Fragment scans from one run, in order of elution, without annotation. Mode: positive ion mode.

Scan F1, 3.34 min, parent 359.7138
m/z (Th) = 80.0538 87.0429 89.0592 102.0670 124.0805 133.0852 144.0770 146.0946 155.0993 166.0903 175.0960 177.1125 188.1027 199.1255 210.1183 221.1397 232.1279 233.0697 254.1425 337.1696 351.2001 351.7033
rel_int = 10 5 100 14 12 89 25 5 16 32 5 44 26 7 13 11 8 4 7 6 21 6

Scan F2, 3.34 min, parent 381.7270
m/z (Th) = 89.0593 133.0855 144.0770 145.0180 166.0902 177.1123 188.1032 189.0436 207.0541 210.1167 221.1379 232.1301 233.0701 251.0800 254.1428 277.0956 359.1819 359.6862 362.2220 362.7222 373.2144 373.7172
rel_int = 100 67 38 8 49 34 49 14 13 33 15 20 16 9 9 10 24 8 8 11 52 13

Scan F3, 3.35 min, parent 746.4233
m/z (Th) = 381.1972 381.6979 742.4702 743.4694 746.4228
rel_int = 2 1 2 2 100

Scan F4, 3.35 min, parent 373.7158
m/z (Th) = 87.0436 89.0591 90.0619 102.0674 122.0638 133.0853 134.0898 144.0767 155.0990 166.0901 175.0965 177.1119 178.1148 188.1024 210.1175 217.1047 221.1383 232.1300 254.1388 265.1662 283.1740 373.7111
rel_int = 4 100 6 2 3 65 8 63 3 56 2 32 5 32 16 2 8 7 2 3 3 3

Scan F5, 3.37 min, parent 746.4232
m/z (Th) = 381.1966 742.4689 743.4720 746.4230
rel_int = 1 2 2 100

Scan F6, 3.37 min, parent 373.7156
m/z (Th) = 87.0438 89.0592 90.0630 122.0650 124.0803 131.0706 133.0857 134.0887 144.0766 166.0901 177.1118 178.1149 188.1035 210.1166 221.1388 222.1432 232.1299 239.1484 254.1415 261.1324 265.1635 283.1745
rel_int = 3 100 5 4 2 3 64 5 58 61 28 5 39 17 9 2 10 2 4 2 3 4

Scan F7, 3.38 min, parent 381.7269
m/z (Th) = 89.0591 133.0855 134.0894 144.0771 155.0996 166.0900 177.1120 188.1031 199.1270 210.1165 221.1398 232.1292 233.0667 254.1422 276.1576 277.0952 359.1825 362.2250 362.7266 373.2145 373.7159 374.2168
rel_int = 100 82 6 50 5 60 33 61 7 34 16 27 5 17 7 8 7 13 15 57 20 6

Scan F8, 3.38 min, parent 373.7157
m/z (Th) = 80.0534 87.0433 89.0594 90.0620 102.0677 107.0696 124.0800 133.0857 134.0896 144.0770 155.0985 166.0902 175.0972 177.1126 178.1155 188.1033 210.1174 221.1367 232.1308 254.1426 283.1736 351.1979
rel_int = 3 4 100 6 2 3 3 70 5 48 2 50 3 23 5 26 14 8 6 2 3 2

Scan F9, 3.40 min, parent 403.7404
m/z (Th) = 89.0593 102.0665 133.0855 134.0896 144.0770 155.0998 166.0901 177.1122 188.1031 199.1264 207.0536 210.1175 221.1381 232.1297 233.0710 251.0823 254.1419 381.1945 384.2390 384.7399 395.2286 395.7308
rel_int = 100 6 86 5 41 6 45 44 49 8 7 27 19 31 7 7 13 6 24 9 49 13

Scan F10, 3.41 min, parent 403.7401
m/z (Th) = 89.0591 90.0640 133.0856 144.0771 155.0993 166.0909 177.1120 188.1039 199.1246 210.1169 221.1385 232.1294 233.0689 243.1503 254.1423 265.1636 277.0964 381.1981 384.2350 384.7371 395.2277 395.7307
rel_int = 100 6 80 39 7 49 44 51 9 33 21 23 8 7 16 6 8 9 20 13 56 16

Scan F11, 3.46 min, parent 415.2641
m/z (Th) = 80.0544 87.0425 89.0592 90.0627 102.0678 124.0806 133.0856 134.0887 144.0771 146.0943 155.0992 166.0907 177.1119 188.1028 199.1255 210.1168 221.1384 232.1301 243.1521 265.1647 406.2498 406.7521
rel_int = 9 6 100 4 9 9 89 5 15 7 19 19 63 13 15 8 26 4 9 6 12 5

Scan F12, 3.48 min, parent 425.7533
m/z (Th) = 89.0590 124.0815 133.0852 134.0895 144.0766 155.0984 166.0903 177.1123 188.1030 199.1257 210.1161 221.1389 232.1301 254.1433 265.1652 276.1567 406.2527 406.7493 414.7639 417.2411 417.7436 418.2407
rel_int = 100 7 81 8 27 10 39 43 42 10 24 21 23 18 6 7 21 9 7 72 20 6

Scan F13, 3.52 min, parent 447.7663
m/z (Th) = 89.0588 133.0856 134.0890 144.0767 155.0980 166.0905 177.1117 188.1028 199.1268 210.1163 221.1391 232.1299 254.1435 265.1653 276.1558 428.2618 428.7617 436.7772 437.2753 439.2539 439.7533 440.2534
rel_int = 100 90 9 33 9 33 58 43 12 28 20 24 24 9 10 17 12 13 7 67 22 8

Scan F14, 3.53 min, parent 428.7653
m/z (Th) = 80.0534 87.0425 89.0591 90.0629 102.0667 111.0739 124.0801 131.0698 133.0852 134.0898 146.0940 155.0995 164.1049 168.1078 175.0951 177.1127 178.1159 199.1261 221.1381 243.1521 265.1640 283.1774
rel_int = 10 9 99 3 19 7 16 5 100 6 8 26 3 7 5 56 4 22 11 4 3 3

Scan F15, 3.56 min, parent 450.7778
m/z (Th) = 80.0545 87.0439 89.0589 102.0670 117.0906 124.0805 131.0704 133.0851 134.0890 146.0927 155.0993 168.1042 175.0951 177.1120 178.1109 193.0476 199.1265 221.1360 243.1507 265.1644 309.1880 439.7619
rel_int = 16 3 78 20 3 19 4 100 4 13 34 4 4 67 4 3 18 15 5 7 4 3

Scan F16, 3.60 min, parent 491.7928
m/z (Th) = 89.0592 133.0857 144.0772 166.0902 175.0944 177.1113 188.1039 193.0493 199.1272 210.1161 221.1377 232.1303 243.1516 254.1407 439.2369 461.2691 472.2844 472.7897 480.8015 483.2836 483.7836 484.2874
rel_int = 100 96 30 34 8 53 22 28 10 26 29 23 7 15 8 12 13 13 20 38 31 19

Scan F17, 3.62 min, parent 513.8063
m/z (Th) = 87.0403 89.0585 101.0605 133.0856 134.0898 144.0779 166.0894 177.1113 188.1033 210.1171 221.1350 232.1284 252.1638 254.1413 276.1515 397.2414 502.8141 503.3105 505.2911 505.7965 506.3104 511.8371
rel_int = 9 89 13 100 11 31 26 83 29 41 22 25 9 20 19 10 20 11 56 36 9 8

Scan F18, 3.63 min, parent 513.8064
m/z (Th) = 89.0590 102.0674 124.0798 133.0853 134.0908 144.0770 166.0898 177.1126 188.1035 210.1161 221.1404 232.1323 254.1467 265.1653 276.1574 494.2981 502.8176 503.3178 503.8154 505.2937 505.7950 513.8060
rel_int = 91 10 10 100 12 12 37 56 35 21 24 36 20 13 18 19 14 19 11 76 39 52

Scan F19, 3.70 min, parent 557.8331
m/z (Th) = 89.0592 133.0854 144.0772 166.0916 177.1113 188.1014 207.0528 210.1172 221.1404 232.1295 254.1400 276.1541 298.1700 527.8029 538.3328 546.8378 547.3380 549.3230 549.8231 555.2005 555.3515 557.8358
rel_int = 85 100 19 21 41 28 10 53 22 28 9 11 9 10 26 34 15 76 54 13 17 95

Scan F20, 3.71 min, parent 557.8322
m/z (Th) = 87.0434 89.0583 133.0854 144.0769 177.1119 188.1011 199.1292 210.1181 221.1401 232.1302 254.1375 276.1563 298.1659 538.3282 546.8425 547.3490 549.3203 549.8235 550.3266 555.2051 555.3558 557.8340
rel_int = 13 93 81 23 58 15 17 25 35 20 24 13 24 12 24 26 83 66 15 20 24 100

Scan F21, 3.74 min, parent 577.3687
m/z (Th) = 89.0595 133.0852 144.0770 149.0245 166.0926 177.1103 193.0492 210.1163 221.1416 232.1292 237.0758 243.1543 254.1435 276.1611 287.1711 317.7000 563.2743 568.8583 569.3575 571.3306 571.8392 577.3672
rel_int = 75 100 22 14 21 40 99 14 20 25 27 12 20 11 11 16 49 56 22 43 16 19

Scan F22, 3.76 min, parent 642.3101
m/z (Th) = 101.0578 133.0908 136.0780 166.0853 171.8901 189.0845 237.1165 301.1568 411.2049 437.2276 463.1961 488.2372 495.2433 496.2552 497.2377 564.7715 583.2917 614.2945 624.3126 639.3003 640.3047 642.3107
rel_int = 6 7 4 4 3 4 4 3 3 11 3 3 40 9 4 3 4 3 4 7 5 100

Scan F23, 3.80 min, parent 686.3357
m/z (Th) = 101.0570 102.0525 183.0278 195.1244 269.1260 387.1393 392.1538 424.1653 459.2915 481.2733 482.2645 534.1049 539.2658 540.2734 594.8143 640.3342 666.3480 669.3854 679.9310 683.2925 683.3449 686.3367
rel_int = 10 4 3 4 3 3 4 3 4 11 6 3 28 14 5 4 4 3 4 6 12 100

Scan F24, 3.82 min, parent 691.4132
m/z (Th) = 89.0610 101.0591 145.0820 156.0724 177.1123 200.0961 233.1410 238.0296 258.9632 263.1435 278.1552 287.1360 289.1486 341.1545 344.1097 367.1908 389.1698 632.3322 655.2990 678.3054 679.5878 688.3563
rel_int = 32 100 14 17 27 13 24 12 12 11 11 12 13 12 12 11 12 13 13 12 13 19

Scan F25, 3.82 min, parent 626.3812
m/z (Th) = 87.0448 89.0595 133.0866 155.0983 177.1131 193.0490 199.1283 221.1379 222.1424 243.1510 245.9397 265.1647 287.9455 541.0106 607.2953 615.8597 622.0264 623.0338 623.8762 624.0313 624.3737 624.8793
rel_int = 4 24 25 4 13 7 9 11 4 9 4 8 4 6 6 4 7 100 10 30 10 5

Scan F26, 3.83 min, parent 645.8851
m/z (Th) = 89.0585 133.0843 134.0844 144.0747 177.1134 221.1436 232.1262 254.1364 276.1543 283.1735 320.1918 549.3098 626.2950 634.8910 635.4123 637.3703 637.8668 643.2806 643.3391 643.4067 643.9094 645.8839
rel_int = 97 83 13 28 41 27 30 14 15 12 12 12 21 32 19 24 41 14 25 23 30 100

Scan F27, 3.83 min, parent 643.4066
m/z (Th) = 89.0574 117.0941 131.0692 133.0872 166.0890 177.1117 188.1022 210.1199 221.1382 274.1801 276.1476 353.1516 353.2217 401.1843 471.8005 634.8932 635.3967 635.8813 637.3658 637.8708 641.3317 643.4098
rel_int = 63 19 16 67 15 100 26 40 22 22 18 18 16 16 20 55 29 21 53 40 26 100

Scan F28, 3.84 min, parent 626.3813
m/z (Th) = 89.0609 102.0656 133.0856 155.0971 175.0943 177.1111 221.1372 245.9343 246.9226 247.9398 265.1609 393.9742 394.9667 477.0013 541.0094 542.0099 622.0357 623.0299 623.3339 624.0330 624.1666 624.3267
rel_int = 4 4 14 3 4 17 3 3 4 3 3 4 5 3 9 4 5 100 4 29 7 4

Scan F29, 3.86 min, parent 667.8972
m/z (Th) = 89.0594 133.0868 144.0770 149.0249 155.0984 177.1140 193.0506 194.0546 221.1380 237.0758 238.0845 354.2194 527.7425 651.3271 656.9087 657.9120 659.3679 659.8867 665.4197 665.9219 666.3124 667.8939
rel_int = 68 56 20 16 13 28 100 10 16 36 17 10 10 22 46 14 16 13 47 17 11 97

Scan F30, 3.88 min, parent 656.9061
m/z (Th) = 89.0584 133.0854 166.0909 177.1116 226.1345 232.1254 245.1296 264.1097 285.1255 295.6851 301.1503 303.1295 309.1986 349.7276 396.1898 411.1773 484.6767 517.1447 653.4122 655.2304 655.2864 655.3563
rel_int = 100 75 46 72 33 44 45 26 25 25 32 29 43 31 28 39 31 35 33 26 25 42

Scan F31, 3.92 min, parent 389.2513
m/z (Th) = 135.1128 170.0718 170.1273 177.1095 182.0977 195.0938 199.1243 221.1375 225.1026 241.0999 243.1160 244.1146 251.0791 272.1427 287.0999 288.0974 345.1061 346.1089 371.2239 387.1540 387.2325 389.2526
rel_int = 4 4 4 6 4 8 8 4 8 5 8 11 12 4 16 4 30 7 5 30 6 100

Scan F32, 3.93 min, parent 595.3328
m/z (Th) = 133.0842 164.0732 166.0837 177.1117 271.1408 272.1547 285.1616 343.1665 344.1709 345.1791 346.1801 448.1550 468.2476 469.2491 470.2246 470.2676 525.1658 588.3452 592.3228 593.1673 593.3310 595.3309
rel_int = 3 3 3 3 2 3 3 22 32 10 3 2 12 5 2 9 2 2 15 3 62 100

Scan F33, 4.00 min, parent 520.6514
m/z (Th) = 80.0553 89.0601 102.0674 124.0783 131.0693 133.0855 134.0894 146.0933 155.0981 166.0921 168.1046 177.1124 190.1228 199.1263 221.1359 265.1609 309.1950 327.2036 481.2705 503.2984 504.3046 518.7559
rel_int = 12 43 24 25 7 100 6 11 18 8 9 64 13 6 21 8 9 7 7 31 14 6

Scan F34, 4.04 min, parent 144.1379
m/z (Th) = 88.0762 144.1394
rel_int = 6 100

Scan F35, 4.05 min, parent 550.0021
m/z (Th) = 80.0510 87.0428 89.0582 90.0610 102.0670 124.0784 125.0974 131.0709 133.0845 135.0931 144.0762 146.0937 155.0957 175.0993 177.1133 199.1282 221.1379 234.1468 265.1638 503.3171 547.3260 548.3232
rel_int = 12 15 98 8 22 26 9 7 100 6 7 29 15 7 35 24 23 6 17 8 7 7

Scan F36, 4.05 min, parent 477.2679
m/z (Th) = 89.0597 99.0798 102.0678 129.0955 133.0849 148.0786 202.0834 229.1288 233.1377 298.1248 376.0991 425.1667 446.5175 454.2166 459.2826 460.2855 474.5518 474.7246 475.2248 475.6890 475.7246 477.2673
rel_int = 12 8 5 12 21 7 6 7 6 6 8 6 8 6 10 11 7 6 15 6 6 100

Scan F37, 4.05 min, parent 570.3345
m/z (Th) = 81.0684 89.0582 125.0348 133.0844 146.0936 155.1051 164.8709 166.0912 168.1026 177.1146 221.1398 232.1212 254.1174 254.1475 294.8325 299.1639 345.1818 393.2178 433.2000 525.2850 568.2625 570.3265
rel_int = 15 82 13 100 18 14 13 26 16 30 28 22 15 23 16 13 29 17 14 22 15 66

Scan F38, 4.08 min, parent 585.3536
m/z (Th) = 80.0544 89.0587 102.0677 133.0851 149.1269 166.0945 177.1126 188.1052 199.1235 219.1148 222.9419 237.1432 254.1331 265.1473 287.1520 321.1810 343.1644 471.3588 485.3766 486.3732 489.3734 582.2409
rel_int = 27 16 15 46 12 14 40 17 17 15 12 12 12 17 14 14 25 13 100 44 32 13

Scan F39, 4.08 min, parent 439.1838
m/z (Th) = 115.0490 124.0805 133.0862 209.1111 214.0844 238.0032 260.1185 278.1562 314.6628 343.8525 347.1704 362.1898 398.9505 400.1221 407.1548 411.7119 416.2028 424.2274 427.1845 431.2379 437.2392 439.1861
rel_int = 9 5 5 5 5 6 6 5 6 5 7 8 7 6 5 5 7 5 5 9 100 26

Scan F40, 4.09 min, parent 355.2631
m/z (Th) = 115.0783 117.0689 117.0892 135.9918 140.1355 149.1030 159.1207 161.0930 169.1031 171.1235 194.1183 195.1340 207.1368 220.1291 275.2135 313.1364 319.2487 330.6613 345.1641 348.2469 353.2363 355.2654
rel_int = 12 11 10 9 8 8 13 10 8 12 12 12 10 10 14 11 10 9 9 12 9 100

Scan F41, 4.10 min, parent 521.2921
m/z (Th) = 89.0607 117.0868 128.0741 133.0878 177.1093 187.1362 199.0943 205.0198 373.6653 380.9702 403.1964 421.6672 422.1373 476.0089 477.7507 503.3051 504.3070 516.5505 518.3435 519.2651 519.3268 521.2933
rel_int = 6 3 4 8 5 3 2 3 2 3 3 3 3 4 3 14 3 3 3 3 3 100

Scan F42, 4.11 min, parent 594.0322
m/z (Th) = 87.0479 89.0587 117.0925 133.0855 177.1093 190.1088 200.1389 202.1024 265.1590 297.1132 305.1355 309.1158 315.1030 315.2051 318.2087 343.1606 344.1715 475.2078 515.6860 535.2634 591.3105 592.3994
rel_int = 15 100 13 83 33 12 12 11 23 10 11 11 11 16 12 17 18 11 12 15 15 11

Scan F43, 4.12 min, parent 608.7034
m/z (Th) = 89.0597 102.0669 115.0782 133.0852 177.1126 180.1040 208.1360 243.1467 265.1626 303.1688 307.0811 315.1302 358.1737 359.1853 394.1316 482.2205 509.1874 530.2709 545.2125 591.3698 600.9697 606.3351
rel_int = 60 18 18 73 42 100 16 20 21 42 14 16 17 20 14 17 20 15 18 32 16 19

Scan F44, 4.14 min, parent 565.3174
m/z (Th) = 130.0954 133.0868 152.0606 162.0703 186.0830 199.1222 253.1107 254.1001 339.1391 361.1508 369.2004 430.2664 451.2750 466.8440 490.2528 546.3244 547.3324 554.3263 563.2178 563.2601 563.2914 565.3187
rel_int = 3 6 3 3 3 3 3 2 3 3 3 3 2 4 4 3 6 3 3 3 3 100

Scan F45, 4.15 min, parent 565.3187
m/z (Th) = 99.0800 133.0818 134.0958 136.0783 193.0365 221.1410 233.0691 281.9508 319.1297 356.1414 426.2556 487.3057 506.6954 527.1783 545.2114 547.3293 548.3478 549.3438 562.3691 563.2926 563.3610 565.3202
rel_int = 2 2 3 2 2 3 2 2 2 2 2 2 2 2 2 9 2 2 2 2 2 100

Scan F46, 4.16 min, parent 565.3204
m/z (Th) = 89.0592 133.0840 177.1074 192.1059 249.0926 301.1128 393.2281 472.2023 506.2006 523.1367 525.1636 525.5677 527.2166 544.6854 545.2170 547.2628 547.3259 555.2497 559.2758 562.3776 563.3115 565.3215
rel_int = 3 3 3 2 3 3 3 2 3 2 3 2 2 3 3 3 10 4 3 4 5 100

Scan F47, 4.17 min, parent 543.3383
m/z (Th) = 89.0577 129.0898 130.0553 133.0866 134.0868 202.0199 223.1525 271.1589 276.1125 301.1230 313.1819 389.1761 399.7078 427.1939 437.1542 497.1494 525.2163 525.2881 526.2910 541.2642 541.3315 543.3320
rel_int = 13 100 11 32 15 15 12 21 10 10 14 10 11 11 13 10 11 10 12 18 12 33

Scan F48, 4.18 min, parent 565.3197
m/z (Th) = 89.0613 164.0535 166.0889 177.1129 288.1508 335.0341 350.1843 393.2106 396.1964 398.1870 411.2183 458.2041 463.2558 482.2687 516.7650 519.2062 545.2110 545.3494 547.2719 547.3348 562.3727 565.3206
rel_int = 4 3 3 6 3 2 2 2 4 2 3 3 4 3 2 2 3 2 3 14 8 100

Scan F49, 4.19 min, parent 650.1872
m/z (Th) = 151.0658 157.0841 168.1075 188.1023 218.0772 235.1086 254.0272 255.0860 265.1655 279.1673 329.1426 518.1385 525.6516 532.1454 556.1370 591.1706 616.2333 619.1680 641.2021 647.3226 648.2090 650.1788
rel_int = 14 11 15 12 11 10 9 9 19 10 14 28 10 13 11 21 10 22 10 13 14 100

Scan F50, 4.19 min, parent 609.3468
m/z (Th) = 89.0591 133.0836 177.1137 180.1042 181.1071 199.1345 291.1497 303.1681 317.1605 351.6669 423.1773 525.2615 543.6489 557.9631 589.1651 591.3647 606.3170 606.4078 607.1763 607.3085 607.4070 609.3455
rel_int = 2 3 2 8 2 2 3 6 2 2 2 3 2 2 2 4 3 2 2 3 2 100

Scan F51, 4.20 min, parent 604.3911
m/z (Th) = 116.0738 129.0900 131.0704 131.0924 133.0833 134.0994 144.1069 147.1149 170.0631 177.1147 180.1008 309.1133 315.1260 318.9774 321.1202 345.1483 485.3702 587.3660 590.3005 601.1936 601.2499 604.3863
rel_int = 10 100 10 7 28 8 12 9 7 11 17 8 11 9 7 9 12 15 8 8 12 55

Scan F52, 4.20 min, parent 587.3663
m/z (Th) = 127.1102 129.0898 133.0853 148.0737 181.1031 244.0871 245.0408 251.0865 261.1616 265.1425 326.1505 344.2177 345.1422 347.9608 373.1362 402.1807 418.1390 521.2337 525.3251 538.9194 551.7459 585.2817
rel_int = 14 100 17 14 12 14 10 12 11 9 10 10 9 9 13 10 9 9 10 12 11 16

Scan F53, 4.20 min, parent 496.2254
m/z (Th) = 118.0585 123.0587 125.0993 133.0825 168.1007 175.0497 217.1353 287.1378 312.1208 366.6564 373.0977 458.2039 460.1811 467.1967 476.3063 479.7556 487.2316 487.8079 492.7193 493.2672 494.2711 496.2277
rel_int = 21 21 21 36 35 20 19 20 24 21 19 20 24 39 27 22 22 25 27 32 22 100

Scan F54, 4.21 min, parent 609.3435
m/z (Th) = 124.0724 133.0918 143.0734 150.0875 168.1015 180.0997 229.0962 240.1053 291.1720 292.1791 303.1685 305.1868 484.2442 487.1508 518.9597 525.2879 591.3608 601.8381 606.2630 607.2677 607.3153 609.3433
rel_int = 3 7 2 3 5 6 3 2 14 5 6 2 3 2 2 2 5 2 4 2 14 100

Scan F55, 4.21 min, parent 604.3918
m/z (Th) = 86.0973 129.0907 130.0941 133.0840 167.1521 168.1029 180.1013 230.1342 255.1115 291.1712 301.1169 303.1345 315.1368 339.1531 462.2003 480.2275 525.2875 587.3572 588.3781 602.2001 602.2899 604.3890
rel_int = 10 100 22 11 13 17 22 18 20 24 31 13 13 13 18 12 10 19 14 14 12 81

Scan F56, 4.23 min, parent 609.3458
m/z (Th) = 129.0788 133.0843 144.9384 150.0909 180.1001 221.1380 273.1587 275.1808 291.1707 301.1534 303.1661 355.1766 387.0491 461.2724 507.2634 546.2529 580.2626 591.3619 606.3471 607.3065 607.3655 609.3457
rel_int = 3 8 3 8 14 4 6 3 21 5 4 3 4 3 3 3 4 3 4 9 4 100

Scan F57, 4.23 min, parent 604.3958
m/z (Th) = 129.0903 130.1025 133.0874 148.0739 150.0896 168.0963 180.0984 181.0962 198.1274 228.0970 253.0864 273.1601 275.1396 289.1542 301.2226 344.1693 483.2110 568.6904 574.2780 587.3568 601.1922 604.3881
rel_int = 89 9 29 20 12 17 19 10 11 9 10 33 9 12 9 10 12 9 9 37 11 100

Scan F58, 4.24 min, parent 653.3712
m/z (Th) = 125.0835 133.0864 155.0836 174.0703 177.1157 178.1280 207.1200 339.1051 369.1866 403.1506 411.8992 436.1937 443.1672 465.0573 563.7659 591.1719 635.2912 635.3893 637.2889 650.1737 650.4156 653.3709
rel_int = 4 11 4 3 4 5 4 4 4 4 4 4 4 4 5 5 4 4 4 8 4 100

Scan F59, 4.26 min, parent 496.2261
m/z (Th) = 81.0699 124.0735 126.0933 130.0697 134.0912 148.0785 166.0839 273.1208 291.1761 313.1192 327.1008 331.1633 338.1565 343.1299 357.1660 371.1004 372.6561 459.2247 466.1994 475.2051 490.7891 496.2293
rel_int = 15 18 12 7 11 8 19 6 8 11 12 11 9 12 7 8 6 9 8 6 8 100

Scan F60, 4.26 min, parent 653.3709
m/z (Th) = 129.0876 130.0898 148.0747 171.0703 177.1126 244.1265 254.1483 260.1069 267.8766 287.1035 309.1387 435.1955 442.7161 496.1901 520.0071 618.9443 633.2485 634.3269 637.2385 651.1351 651.2887 653.3732
rel_int = 4 4 5 3 3 3 5 3 4 3 3 3 3 4 3 3 3 3 3 4 5 100

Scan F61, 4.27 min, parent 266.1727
m/z (Th) = 85.0281 88.0757 135.0803 149.0105 159.0004 175.0862 177.0897 190.9649 205.1901 237.0940 250.0450 250.1083 256.1563 266.1747
rel_int = 9 8 9 6 6 10 10 8 6 7 7 9 9 100

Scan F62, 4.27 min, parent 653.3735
m/z (Th) = 89.0589 138.0971 167.1087 177.1066 249.1049 255.1760 258.9699 278.1651 324.1845 336.0962 343.0042 413.6614 446.1549 447.1762 454.1021 510.1862 527.2043 611.2208 630.2656 650.1877 651.3654 653.3699
rel_int = 12 5 5 6 5 6 5 5 6 5 5 5 5 6 5 5 5 5 5 9 6 100

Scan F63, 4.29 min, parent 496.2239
m/z (Th) = 134.0984 148.0741 166.0870 189.0765 211.0811 255.1129 274.1177 282.1372 284.1045 287.1001 298.1288 321.1382 328.1342 341.1413 379.6736 395.2648 397.2608 457.1954 486.7341 490.0990 494.2145 496.2215
rel_int = 11 13 22 12 13 13 11 15 13 14 17 14 14 15 12 15 12 14 14 14 19 100

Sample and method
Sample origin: Homo sapiens
MS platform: maXis impact HD
Run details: extract: 90% ethanol-water; material: stool (fecal swab); method: reverse-phase C18 LC-MS, maXis Impact HD qTOF
Dataset: American Gut Phase 1 - Metabolomics
Keywords: human, stool, fecal, metabolome
Repository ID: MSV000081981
